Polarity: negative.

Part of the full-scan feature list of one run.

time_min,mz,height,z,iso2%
12.58,174.836,1.1e1,-,-
12.58,143.864,7.1e0,-,-
12.59,325.189,1.0e1,-,-
12.60,134.899,3.3e1,-,-
12.61,102.953,1.7e1,-,-
12.61,123.907,6.0e0,-,-
12.62,160.848,2.4e1,-,-
12.62,118.995,8.1e0,-,-
12.62,182.857,7.1e0,-,-
12.62,171.906,3.0e0,-,-
12.63,114.938,1.1e1,-,-
12.63,112.986,9.0e0,-,-
12.63,113.928,7.2e0,-,-
12.63,815.522,9.1e0,-,-
12.64,195.816,2.7e1,-,-
12.65,101.927,7.9e0,-,-
12.66,162.846,1.6e1,-,-
12.66,118.907,9.2e0,-,-
12.67,101.940,9.1e0,-,-
12.68,160.845,2.2e1,-,-
12.68,206.975,1.1e1,-,-
12.68,179.852,3.0e0,-,-
12.68,134.899,2.8e1,-,-
12.68,195.817,2.3e1,-,-
12.68,153.868,1.0e1,-,-
12.69,265.156,1.0e1,-,-
12.70,168.842,1.7e1,-,-
12.70,163.864,8.5e0,-,-
12.70,134.991,8.1e0,-,-
12.71,200.866,8.1e0,-,-
12.72,162.842,2.3e1,-,-
12.73,199.810,1.8e1,-,-
12.73,161.870,1.5e1,-,-
12.73,143.871,6.1e0,-,-
12.74,127.874,1.5e1,-,-
12.74,112.988,7.1e0,-,-
12.75,216.855,1.0e1,-,-
12.75,279.164,6.6e0,-,-
12.76,183.014,1.3e1,-,-
12.77,170.838,3.4e1,-,-
12.77,125.931,1.6e1,-,-
12.79,112.981,6.1e0,-,-
12.80,137.010,3.0e1,-,-
12.80,123.905,9.1e0,-,-
12.80,157.868,5.1e0,-,-
12.80,129.866,3.0e0,-,-
12.80,241.803,3.0e0,-,-
12.81,206.975,9.1e0,-,-
12.81,178.984,6.1e0,-,-
12.82,518.974,6.1e0,-,-
12.83,134.896,3.3e1,-,-
12.83,295.230,5.1e0,-,-
12.84,178.872,8.1e0,-,-
12.84,205.843,6.1e0,-,-
12.85,325.185,1.3e1,-,-
12.85,134.991,8.1e0,-,-
12.85,141.868,7.1e0,-,-
12.85,102.952,2.5e1,-,-
12.85,163.869,8.1e0,-,-
12.85,993.400,3.0e0,-,-
12.86,117.929,3.0e1,-,-
12.86,162.839,2.2e1,-,-
12.86,309.178,1.9e1,-,-
12.86,125.928,1.4e1,-,-
12.86,159.875,1.0e1,-,-
12.87,197.811,2.2e1,-,-
12.87,173.879,8.1e0,-,-
12.88,265.155,1.2e1,-,-
12.88,118.931,1.0e1,-,-
12.89,206.979,1.2e1,-,-
12.89,135.897,9.1e0,-,-
12.89,143.987,5.1e0,-,-
12.90,168.839,2.8e1,-,-
12.90,174.833,1.7e1,-,-
12.90,125.879,1.6e1,-,-
12.90,405.266,2.8e1,-,-
12.91,406.280,6.1e0,-,-
12.92,113.930,6.1e0,-,-
12.92,205.854,4.1e0,-,-
12.94,123.910,5.1e0,-,-
12.95,134.894,3.5e1,-,-
12.95,114.936,1.1e1,-,-
12.95,112.987,8.1e0,-,-
12.95,187.982,4.1e0,-,-
12.96,263.168,1.2e1,-,-
12.96,125.933,1.4e1,-,-
12.96,163.856,1.1e1,-,-
12.97,188.865,3.0e0,-,-
12.98,103.919,7.1e0,-,-
12.98,118.999,5.1e0,-,-
12.99,136.892,1.8e1,-,-
13.00,310.190,4.1e0,-,-
13.01,486.294,2.7e1,-,-
13.01,162.844,1.7e1,-,-
13.01,159.869,1.2e1,-,-
13.03,178.983,6.1e0,-,-
13.04,405.276,2.7e1,-,-
13.04,164.839,9.1e0,-,-
13.04,145.936,6.3e0,-,-
13.04,637.172,6.1e0,-,-
